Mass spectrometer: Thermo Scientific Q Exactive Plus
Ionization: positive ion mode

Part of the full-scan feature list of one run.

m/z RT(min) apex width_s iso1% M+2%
122.0962 14.20 6.2e5 74 - -
419.3162 14.20 6.1e5 4 56 -
200.9954 14.20 5.5e5 27 - -
816.5662 14.20 5.4e5 7 - -
508.4349 14.20 5.2e5 4 - -
144.9820 14.21 2.6e6 108 - -
453.8391 14.21 1.7e6 9 54 -
570.4199 14.21 1.6e6 6 30 -
820.5962 14.21 1.3e6 4 49 -
584.4721 14.21 1.1e6 3 - -
109.0222 14.21 8.9e5 11 - -
336.2737 14.21 7.1e5 2 - -
577.3702 14.21 7.0e5 3 - -
136.0214 14.21 5.2e5 50 - -
776.5714 14.22 3.6e6 4 41 8
464.8302 14.22 1.6e6 9 50 -
141.9584 14.22 1.4e6 44 - -
110.5216 14.22 9.8e5 16 - -
646.4147 14.22 8.7e5 3 - -
455.3332 14.22 8.5e5 3 - -
690.4383 14.22 4.6e5 5 - -
540.4454 14.24 2.3e6 3 - -
448.3369 14.24 1.4e6 8 49 -
100.1119 14.24 7.9e5 123 - -
128.1432 14.24 7.0e5 95 - -
97.4239 14.24 5.7e5 9 - -
906.6704 14.25 2.1e6 9 56 18
461.3620 14.25 2.0e6 4 - -
602.3878 14.25 1.3e6 5 - -
623.4521 14.25 1.0e6 9 73 -
443.3509 14.25 8.9e5 5 30 -
737.5010 14.25 7.2e5 3 - -
97.5142 14.25 7.1e5 35 - -
99.0135 14.25 5.8e5 6 - -
338.3412 14.25 5.2e5 91 - -
558.3999 14.25 5.2e5 4 - -
501.3540 14.26 2.3e6 4 28 -
526.3941 14.26 2.0e6 4 31 -
693.4750 14.26 1.6e6 3 33 -
760.5830 14.26 1.5e6 42 - -
